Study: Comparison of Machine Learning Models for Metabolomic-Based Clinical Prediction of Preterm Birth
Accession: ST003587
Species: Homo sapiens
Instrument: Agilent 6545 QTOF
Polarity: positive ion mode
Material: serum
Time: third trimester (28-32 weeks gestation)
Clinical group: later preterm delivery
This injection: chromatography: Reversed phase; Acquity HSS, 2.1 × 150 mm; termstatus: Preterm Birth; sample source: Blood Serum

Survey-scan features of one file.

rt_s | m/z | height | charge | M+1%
666 | 319.223 | 3.5e2 | - | -
666 | 250.179 | 2.9e2 | - | -
667 | 162.906 | 3.7e2 | - | -
667 | 116.972 | 3.4e2 | - | -
667 | 254.247 | 3.2e2 | - | -
668 | 121.966 | 3.0e2 | - | -
668 | 340.393 | 6.7e2 | - | -
668 | 327.249 | 5.4e2 | - | -
670 | 250.178 | 3.2e2 | - | -
670 | 414.327 | 2.7e2 | - | -
671 | 139.987 | 4.0e2 | - | -
671 | 368.424 | 3.0e2 | - | -
672 | 99.969 | 2.9e2 | - | -
674 | 482.314 | 4.9e2 | - | -
674 | 130.160 | 3.7e2 | - | -
675 | 366.206 | 4.2e2 | - | -
675 | 92.006 | 3.8e2 | - | -
675 | 99.969 | 2.9e2 | - | -
676 | 595.380 | 2.7e2 | - | -
676 | 162.906 | 3.7e2 | - | -
677 | 223.988 | 3.2e2 | - | -
677 | 349.177 | 1.7e3 | 1 | 24
677 | 319.223 | 2.8e2 | - | -
677 | 391.187 | 1.4e3 | 1 | 20
677 | 201.976 | 5.0e2 | - | -
678 | 551.354 | 5.0e2 | - | -
678 | 307.188 | 3.1e2 | - | -
678 | 211.112 | 4.9e2 | - | -
678 | 101.071 | 4.3e2 | - | -
678 | 311.146 | 3.4e2 | - | -
679 | 439.188 | 7.0e2 | - | -
679 | 133.930 | 3.9e2 | - | -
679 | 385.168 | 5.1e2 | - | -
679 | 182.962 | 2.8e2 | - | -
679 | 463.302 | 4.3e2 | - | -
680 | 507.328 | 5.4e2 | - | -
680 | 419.276 | 4.6e2 | - | -
680 | 331.223 | 2.9e2 | - | -
680 | 90.976 | 3.2e2 | - | -
681 | 384.252 | 3.3e2 | - | -
682 | 375.250 | 5.0e2 | - | -
682 | 460.300 | 4.0e2 | - | -
682 | 174.956 | 3.0e2 | - | -
682 | 392.190 | 3.3e2 | - | -
682 | 269.207 | 2.7e2 | - | -
684 | 467.307 | 4.0e2 | - | -
684 | 78.999 | 3.5e2 | - | -
684 | 121.966 | 3.2e2 | - | -
685 | 75.945 | 2.8e2 | - | -
685 | 130.159 | 3.8e2 | - | -
686 | 99.969 | 3.7e2 | - | -
687 | 89.008 | 4.5e2 | - | -
687 | 116.972 | 3.7e2 | - | -
687 | 100.957 | 3.2e2 | - | -
688 | 327.229 | 7.6e2 | - | -
688 | 92.006 | 4.0e2 | - | -
689 | 133.930 | 4.1e2 | - | -
689 | 247.166 | 3.4e2 | - | -
689 | 321.239 | 3.9e2 | - | -
689 | 311.146 | 3.3e2 | - | -
689 | 100.076 | 3.3e2 | - | -
690 | 139.987 | 3.2e2 | - | -
690 | 180.138 | 3.6e2 | - | -
690 | 100.112 | 1.1e3 | - | -
690 | 325.213 | 4.7e2 | - | -
690 | 414.326 | 3.4e2 | - | -
690 | 140.069 | 3.3e2 | - | -
690 | 75.945 | 2.9e2 | - | -
692 | 233.189 | 3.1e2 | - | -
693 | 99.969 | 2.8e2 | - | -
695 | 78.999 | 4.2e2 | - | -
695 | 247.166 | 3.1e2 | - | -
696 | 80.940 | 3.0e2 | - | -
698 | 223.988 | 2.7e2 | - | -
699 | 130.159 | 3.6e2 | - | -
699 | 425.213 | 3.2e2 | - | -
700 | 247.167 | 2.9e2 | - | -
701 | 99.969 | 2.8e2 | - | -
702 | 311.219 | 4.0e2 | - | -
702 | 311.146 | 3.4e2 | - | -
702 | 78.999 | 3.2e2 | - | -
704 | 101.071 | 4.9e2 | - | -
704 | 92.005 | 3.0e2 | - | -
705 | 341.265 | 9.0e2 | - | -
706 | 297.240 | 1.7e3 | 1 | 20
706 | 90.976 | 2.9e2 | - | -
706 | 385.291 | 3.6e2 | - | -
707 | 199.170 | 4.0e2 | - | -
708 | 116.972 | 3.5e2 | - | -
708 | 496.329 | 3.4e2 | - | -
708 | 139.987 | 3.0e2 | - | -
709 | 254.247 | 2.8e2 | - | -
710 | 133.930 | 3.2e2 | - | -
711 | 70.991 | 3.7e2 | - | -
712 | 99.969 | 3.9e2 | - | -
712 | 119.126 | 3.5e2 | - | -
712 | 100.956 | 2.7e2 | - | -
715 | 566.621 | 5.8e2 | - | -
715 | 335.150 | 6.9e2 | - | -
716 | 467.537 | 3.3e2 | - | -
